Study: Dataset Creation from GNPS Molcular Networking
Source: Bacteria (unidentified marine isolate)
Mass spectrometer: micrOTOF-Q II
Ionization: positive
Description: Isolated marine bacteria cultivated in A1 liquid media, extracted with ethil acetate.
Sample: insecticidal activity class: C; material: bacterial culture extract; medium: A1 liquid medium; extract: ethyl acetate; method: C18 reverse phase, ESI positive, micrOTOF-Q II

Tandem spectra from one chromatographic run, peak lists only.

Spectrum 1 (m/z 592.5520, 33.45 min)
91.050 104
103.127 104
105.083 98
130.159 999
132.166 70
269.280 104
283.260 177
285.261 125
298.233 101
315.283 101
327.207 75
327.304 122
331.347 104
337.301 122
343.368 139
353.246 171
354.228 90
355.323 127
447.269 93
449.248 75
489.431 107
502.444 70
508.434 78
514.417 113
555.477 116
561.458 101
573.360 101
575.494 142
577.462 292
578.516 81
579.463 122
580.373 90
589.419 87
589.531 78
590.435 348
590.624 67

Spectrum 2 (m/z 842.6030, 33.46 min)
109.097 418
111.117 550
130.165 500
269.248 550
280.690 928
284.314 357
291.207 428
293.196 367
299.738 581
312.306 520
314.096 489
321.751 510
331.217 989
360.733 510
369.392 693
385.229 408
387.387 347
389.260 816
397.312 510
427.410 714
447.300 377
447.792 550
506.340 775
511.411 642
559.362 459
562.363 469
563.366 785
620.385 357
621.430 999
680.480 408
680.623 418
738.515 724
796.506 438
797.539 489
835.583 387
836.631 428

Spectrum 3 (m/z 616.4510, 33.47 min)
93.075 26
105.075 17
107.092 23
113.101 18
131.164 24
269.258 18
272.097 18
273.237 18
281.253 17
299.202 20
305.139 25
311.293 53
311.372 27
313.305 21
314.293 32
331.163 23
332.162 21
338.338 21
347.273 25
391.342 22
393.087 23
393.311 18
411.326 18
415.244 82
415.358 23
453.341 22
455.388 18
463.342 18
487.758 20
488.467 28
498.374 23
597.582 20
613.535 32
614.489 112
614.754 28
616.444 999

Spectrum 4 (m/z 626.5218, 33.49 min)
95.079 9
101.054 10
103.078 11
134.054 35
136.042 34
257.248 31
258.250 10
285.064 8
290.187 8
301.272 44
302.277 10
311.283 9
315.266 10
345.307 48
346.318 17
352.246 9
353.253 9
355.071 9
361.280 15
363.310 14
371.177 9
403.343 42
404.125 118
404.344 12
405.120 26
405.325 11
415.248 16
421.349 30
441.207 10
516.256 22
517.251 9
554.375 9
607.439 9
624.258 11
624.560 18
626.517 999

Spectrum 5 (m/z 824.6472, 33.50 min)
117.091 160
155.178 130
255.237 209
256.243 291
267.278 171
281.169 130
283.292 108
284.252 190
308.716 130
309.285 272
314.238 123
325.720 198
327.759 153
341.203 134
341.351 190
345.213 123
351.202 190
359.151 130
367.282 127
369.348 160
388.373 142
399.254 149
416.310 157
432.325 127
445.488 97
476.389 160
538.445 145
564.381 119
609.367 104
735.255 116
790.661 119
807.637 97
808.620 149
819.070 164
820.806 104
824.638 999

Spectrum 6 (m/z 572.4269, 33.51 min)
102.129 613
107.085 336
111.109 292
274.058 248
283.168 255
292.263 350
315.190 292
347.243 306
353.400 277
357.290 292
371.221 999
399.199 248
411.363 263
412.298 233
413.368 299
436.447 233
438.380 241
459.089 270
471.117 226
480.441 336
496.392 372
508.899 306
510.367 277
519.838 255
553.451 299
561.760 343
568.674 241
569.436 241
569.610 233
570.426 394
570.922 416

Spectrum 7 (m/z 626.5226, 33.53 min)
131.108 12
136.037 9
257.249 10
301.274 54
302.273 22
345.296 28
346.300 7
361.295 6
363.305 28
364.314 7
403.341 50
404.121 63
404.348 12
405.118 12
421.350 24
422.356 6
461.380 11
516.263 6
624.484 6
624.644 11
626.518 999

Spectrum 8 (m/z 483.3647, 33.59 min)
105.078 5
111.113 5
116.847 6
131.108 6
239.212 5
267.165 6
269.147 6
278.053 5
283.179 9
284.176 6
292.242 7
301.057 6
315.304 10
316.291 21
330.296 5
334.305 5
357.205 5
396.330 5
420.432 5
440.148 6
441.140 20
448.404 6
463.370 7
465.402 9
466.363 6
480.410 6
480.568 6
480.674 7
481.351 98
483.366 999

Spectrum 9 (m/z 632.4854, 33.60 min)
124.073 604
130.162 543
281.239 684
517.246 463
615.465 536
628.490 425
629.377 999
629.530 900
630.381 882
630.530 888
630.978 616

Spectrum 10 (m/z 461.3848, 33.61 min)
108.090 473
110.110 460
116.983 578
134.090 644
263.076 473
288.259 486
305.139 552
308.722 131
311.292 999
311.682 171
312.292 526
319.895 210
336.196 565
337.313 644
341.275 500
351.298 394
352.114 473
353.722 145
355.885 145
381.097 670
399.324 592
417.053 131
417.303 250
418.300 447
423.153 578
424.346 171
427.348 605
433.133 145
442.368 500
443.418 289
446.443 210
446.689 145
458.487 329
459.227 578
459.353 907
459.472 486

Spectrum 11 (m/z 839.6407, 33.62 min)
101.057 214
117.096 397
270.709 321
271.707 222
273.188 720
291.222 443
299.726 282
300.230 201
302.215 258
302.705 216
309.221 222
328.759 318
331.227 623
349.263 410
358.263 292
386.788 373
389.263 999
407.289 214
416.820 193
425.314 180
447.291 443
505.340 462
506.343 256
523.385 321
563.379 261
619.388 183
621.414 934
622.416 209
677.430 235
679.464 842
680.459 214
736.472 326
737.500 602
738.531 277
795.557 412
796.540 177

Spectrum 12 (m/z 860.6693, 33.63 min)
113.127 315
270.705 652
282.180 456
291.208 326
299.725 467
300.707 467
319.167 348
327.304 348
336.316 500
341.340 999
342.254 640
353.806 434
358.285 630
365.220 337
385.294 521
394.330 413
399.373 684
442.324 337
445.323 456
457.420 402
466.333 478
482.373 337
503.486 467
510.162 434
584.951 423
592.874 358
599.550 326
609.494 358
659.531 467
696.527 532
710.190 423
772.583 391
829.602 369
832.569 391
839.522 369
851.722 380
